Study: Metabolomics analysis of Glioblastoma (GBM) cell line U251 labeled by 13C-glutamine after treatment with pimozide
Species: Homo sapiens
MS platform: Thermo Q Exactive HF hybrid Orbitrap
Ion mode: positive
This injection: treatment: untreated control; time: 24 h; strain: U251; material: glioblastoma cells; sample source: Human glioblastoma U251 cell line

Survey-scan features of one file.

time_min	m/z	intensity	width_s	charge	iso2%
11.36	223.117	3.6e5	10	-	-
11.40	142.159	2.7e5	17	-	-
11.41	240.143	5.4e5	9	-	-
11.45	244.154	6.0e5	4	1	-
11.47	253.191	3.8e5	4	-	-
11.47	381.188	2.6e5	3	-	-
11.47	213.073	4.4e5	3	1	-
11.48	173.080	2.8e5	4	-	-
11.49	459.369	2.0e5	4	1	-
11.49	230.188	2.0e5	4	-	-
11.51	305.156	5.4e5	3	1	-
11.51	116.070	5.4e5	4	-	-
11.51	321.130	1.6e5	4	-	-
11.51	178.107	5.9e5	4	-	-
11.53	209.138	3.5e5	6	-	-
11.53	279.686	2.3e5	5	-	-
11.55	144.081	3.1e5	3	-	-
11.57	75.092	8.5e5	8	-	-
11.62	314.180	5.5e5	3	1	-
11.74	196.094	6.4e5	3	-	-
11.74	139.075	2.8e5	85	-	-
11.75	174.112	3.9e5	4	-	-
11.75	156.102	3.7e5	4	-	-
11.75	128.107	1.9e5	4	-	-
11.94	419.188	1.6e5	33	-	-
11.95	220.118	1.6e5	4	-	-
11.97	125.059	2.1e5	38	-	-
11.99	364.701	2.1e5	5	-	-
12.00	164.091	2.0e5	78	-	-
12.00	124.076	2.0e5	91	-	-
12.00	225.052	1.5e5	12	-	-
12.00	209.078	3.7e5	5	-	-
12.04	419.194	1.7e5	4	-	-
12.05	197.079	1.7e5	90	-	-
12.05	327.201	2.2e5	3	1	-
12.06	326.279	1.3e6	3	1	-
12.06	235.117	2.2e5	8	-	-
12.07	238.165	3.9e5	5	-	-
12.07	144.102	1.7e5	19	-	-
12.08	275.142	2.5e5	3	-	-
12.09	257.099	2.2e5	8	-	-
12.10	252.144	8.2e5	8	-	-
12.11	104.070	1.5e5	59	-	-
12.13	220.118	2.5e5	4	-	-
12.15	155.154	3.0e5	16	-	-
12.15	218.138	2.4e5	55	-	-
12.16	237.697	3.6e5	3	2	-
12.16	419.190	1.6e5	7	-	-
12.17	473.384	1.0e6	3	1	5
12.17	357.130	1.7e5	48	-	-
12.17	237.196	1.1e6	4	-	-
12.17	284.170	9.6e5	4	1	-
12.18	254.159	2.4e5	4	-	-
12.18	237.133	2.0e5	4	-	-
12.18	358.206	1.5e5	3	-	-
12.20	832.084	2.1e5	2	-	-
12.20	709.932	5.3e5	2	-	-
12.20	710.218	4.0e5	3	-	-
12.20	831.584	1.9e5	3	3	-
12.20	710.503	1.7e5	2	-	-
12.21	828.086	1.2e6	3	1	-
12.21	827.920	8.5e5	3	3	-
12.21	827.754	3.3e5	3	-	-
12.21	828.420	8.5e5	2	-	-
12.21	710.075	5.4e5	2	-	-
12.21	709.788	4.7e5	2	-	-
12.21	831.750	2.8e5	3	-	-
12.21	228.099	2.8e5	7	-	-
12.21	710.361	2.5e5	2	-	-
12.21	709.645	2.0e5	2	-	-
12.21	270.191	1.8e5	3	-	-
12.22	828.754	2.9e5	2	-	-
12.25	205.154	2.3e5	18	-	-
12.27	191.128	2.0e5	11	-	-
12.29	345.130	3.3e5	9	1	-
12.35	120.102	2.3e5	145	-	-
12.42	190.089	8.9e5	4	1	-
12.42	217.107	2.0e5	4	-	-
12.43	257.099	7.0e5	3	1	-
12.45	280.263	3.6e5	52	-	-
12.46	823.425	1.7e5	5	-	-
12.47	282.279	9.5e5	6	1	-
12.47	296.258	2.9e5	55	-	-
12.47	823.759	2.4e5	4	-	-
12.47	313.143	1.9e5	8	-	-
12.47	385.183	3.7e5	11	1	-
12.47	823.592	2.5e5	4	-	-
12.47	149.023	2.4e5	10	-	-
12.47	459.222	2.3e5	9	1	-
12.47	279.159	2.2e5	12	-	-
12.47	443.224	1.8e5	9	-	-
12.47	823.926	1.6e5	4	-	-
12.48	421.254	1.7e5	7	-	-
12.48	362.216	1.6e5	15	-	-
12.48	454.263	1.5e5	7	-	-
12.49	318.190	3.2e5	11	-	-
12.49	397.183	1.6e5	10	-	-
12.49	325.161	1.5e5	13	-	-
12.49	410.238	2.5e5	8	-	-
12.49	137.096	2.4e5	58	-	-
12.49	288.180	1.5e5	11	-	-
12.49	415.194	3.0e5	8	-	-
12.49	380.227	2.9e5	7	-	-
12.49	306.190	2.8e5	16	-	-
12.49	274.164	2.7e5	16	-	-
12.49	365.227	2.2e5	76	-	-
12.49	392.227	2.1e5	11	-	-
12.49	348.200	1.8e5	11	-	-
12.49	433.207	1.8e5	7	-	-
12.49	131.070	1.7e5	14	-	-
12.49	399.198	1.6e5	13	-	-
12.49	211.132	1.5e5	27	-	-
12.49	350.216	1.5e5	13	-	-
12.50	111.080	5.0e5	58	-	-
12.50	324.201	3.3e5	7	-	-
12.50	113.059	2.9e5	9	-	-
12.50	109.101	2.8e5	16	-	-
12.50	311.146	2.5e5	20	-	-
12.50	343.172	2.5e5	11	-	-
12.50	377.228	2.3e5	8	-	-
12.50	398.237	2.2e5	5	-	-
12.50	320.206	2.2e5	10	-	-
12.50	371.167	2.1e5	10	-	-
12.50	396.222	2.1e5	6	1	-
12.50	393.223	2.0e5	8	-	-
12.50	181.122	1.9e5	10	-	-
12.50	489.231	1.9e5	7	1	-
12.50	785.763	1.7e5	2	3	-
12.50	439.264	1.7e5	6	-	-
12.50	339.140	1.6e5	14	-	-
12.50	359.167	3.7e5	9	-	-
12.50	334.185	2.9e5	8	1	-
12.50	381.224	1.8e5	9	-	-
12.50	417.209	1.7e5	8	-	-
12.50	373.124	3.2e5	7	-	-
12.50	171.101	2.9e5	11	-	-
12.50	431.192	2.8e5	4	-	-
12.50	477.231	2.8e5	7	-	-
12.50	371.314	2.3e5	4	-	-
12.50	447.160	1.7e5	6	-	-
12.50	179.106	1.7e5	26	-	-
12.50	167.106	1.5e5	24	-	-
12.50	97.065	7.9e5	63	1	-
12.50	391.283	6.3e5	6	-	-
12.50	336.201	5.7e5	8	-	-
12.50	352.196	5.0e5	6	-	-
12.50	403.194	4.9e5	10	-	-
12.50	419.192	4.8e5	6	-	-
12.50	341.156	3.9e5	15	-	-
12.50	292.175	3.6e5	12	-	-
12.50	414.233	3.1e5	4	1	-
12.50	109.065	3.0e5	46	-	-
12.50	327.140	2.9e5	14	-	-
12.50	227.127	2.8e5	37	-	-
12.50	155.106	2.5e5	60	-	-
12.50	188.128	2.4e5	21	-	-
12.50	426.233	2.2e5	5	-	-
12.50	248.149	2.2e5	15	-	-
12.50	401.178	2.2e5	8	-	-
12.50	493.224	2.2e5	5	-	-
12.50	366.210	2.1e5	10	-	-
12.50	428.248	1.7e5	6	1	-
12.50	283.115	5.2e5	14	-	-
12.50	141.091	3.1e5	83	-	-
12.50	153.091	2.8e5	69	-	-
12.50	157.086	2.3e5	84	-	-
12.50	301.104	1.9e5	11	-	-
12.50	127.075	1.6e5	17	-	-
12.51	165.091	1.7e5	10	-	-
12.51	172.133	4.1e5	13	-	-
12.51	297.130	2.6e5	17	-	-
12.51	313.161	2.3e5	31	-	-
12.51	303.141	1.8e5	9	-	-
12.51	278.159	5.7e5	7	-	-
12.51	357.151	5.1e5	9	1	-
12.51	262.164	4.8e5	15	1	-
12.51	99.044	4.5e5	27	-	-
12.51	290.159	4.0e5	8	1	-
12.51	115.075	4.0e5	27	-	-
12.51	101.060	3.5e5	13	-	-
12.51	95.085	3.4e5	58	-	-
12.51	354.212	3.2e5	9	-	-
12.51	266.159	2.5e5	6	-	-
12.51	304.175	2.4e5	30	-	-
12.51	276.180	2.1e5	9	-	-
12.51	295.114	2.0e5	16	-	-
12.51	346.155	1.7e5	6	-	-
12.51	329.156	8.6e5	14	-	-
12.51	361.125	5.5e5	7	1	-
12.51	285.130	4.8e5	16	-	-
12.51	340.196	4.5e5	5	-	-
12.51	269.136	3.3e5	19	-	-
12.51	435.161	3.1e5	5	1	-
12.51	280.175	2.9e5	8	-	-
12.51	477.367	2.7e5	5	-	-
12.51	338.217	2.0e5	12	-	-
12.51	392.287	1.7e5	6	-	-
12.51	253.104	1.6e5	29	-	-
12.52	169.086	8.7e5	104	-	-
12.52	183.101	5.1e5	59	-	-
